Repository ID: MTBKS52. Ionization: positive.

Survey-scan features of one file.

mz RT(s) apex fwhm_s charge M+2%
586.536 960 1.5e1 3 - -
544.498 960 1.3e1 3 - -
521.500 960 1.2e1 5 - -
468.449 960 1.1e1 3 - -
173.080 960 9.1e0 5 - -
715.684 960 7.1e0 3 - -
620.608 960 3.7e1 4 - -
596.598 960 3.6e1 5 - -
619.601 960 2.8e1 6 - -
512.516 960 2.5e1 6 - -
574.534 960 2.4e1 5 - -
100.013 960 2.3e1 13 - -
584.616 960 1.8e1 11 - -
482.471 960 1.3e1 6 - -
185.110 960 9.1e0 5 - -
115.967 960 9.1e0 6 - -
703.686 960 7.3e0 5 - -
562.541 961 3.3e1 12 - -
678.690 961 2.6e1 4 - -
535.506 961 2.0e1 8 - -
228.200 961 1.5e1 7 - -
693.716 961 1.1e1 6 - -
286.902 961 9.1e0 8 - -
505.462 961 9.1e0 8 - -
101.014 961 1.1e1 8 - -
352.336 961 9.1e0 3 - -
646.621 962 3.0e1 6 - -
588.553 962 2.9e1 2 - -
704.698 962 1.5e1 6 - -
101.511 962 1.3e1 4 - -
114.016 962 9.1e0 7 - -
582.596 962 3.6e1 3 - -
567.577 962 3.0e1 4 - -
630.599 962 2.6e1 6 - -
581.569 962 2.4e1 5 - -
546.510 962 1.6e1 4 - -
406.335 963 2.9e1 11 - -
589.541 963 2.5e1 4 - -
633.613 963 2.2e1 10 - -
539.552 963 1.9e1 3 - -
639.673 963 1.6e1 5 - -
110.022 963 1.2e1 5 - -
136.023 963 1.0e1 2 - -
650.668 964 3.2e1 6 - -
616.581 964 3.1e1 7 - -
182.195 964 2.4e1 19 - -
186.987 964 2.2e1 9 - -
523.501 964 1.5e1 4 - -
708.722 964 1.3e1 4 - -
149.023 964 1.1e1 4 - -
576.553 965 3.7e1 3 - -
541.567 965 1.5e1 6 - -
681.706 965 1.2e1 5 - -
726.701 965 1.1e1 5 - -
165.991 965 8.1e0 5 - -
359.238 965 6.1e0 6 - -
782.717 965 5.1e0 6 - -
636.651 965 3.1e1 5 - -
105.955 965 1.3e1 7 - -
115.963 965 9.7e0 5 - -
140.960 965 7.3e0 5 - -
158.959 965 5.1e0 5 - -
548.531 966 3.3e1 6 - -
617.572 966 2.3e1 4 - -
635.611 966 2.1e1 5 - -
339.353 966 1.9e1 6 - -
138.994 966 9.1e0 3 - -
658.516 966 9.0e0 4 - -
100.081 966 7.1e0 7 - -
564.562 966 3.8e1 3 - -
618.598 966 3.8e1 8 - -
113.015 966 1.8e1 7 - -
525.518 966 1.7e1 3 - -
590.576 967 3.7e1 11 - -
647.635 967 2.9e1 4 - -
661.648 967 2.1e1 6 - -
702.520 967 5.1e0 5 - -
662.667 967 2.9e1 6 - -
568.587 968 3.7e1 4 - -
581.601 968 2.3e1 4 - -
927.265 968 2.0e1 4 - -
688.681 968 2.0e1 5 - -
686.660 968 1.8e1 8 - -
583.603 968 1.7e1 5 - -
145.955 968 1.7e1 3 - -
716.699 968 1.3e1 7 - -
115.968 968 1.2e1 4 - -
519.464 968 1.2e1 8 - -
544.497 968 1.2e1 6 - -
659.289 968 9.1e0 4 - -
646.634 968 2.6e1 9 - -
520.498 968 2.1e1 6 - -
690.679 968 2.0e1 5 - -
549.527 968 2.0e1 7 - -
480.438 968 1.0e1 3 - -
607.606 969 3.1e1 8 - -
273.173 969 2.9e1 8 - -
644.606 969 2.7e1 4 - -
589.559 969 2.0e1 8 - -
141.985 969 2.6e1 6 - -
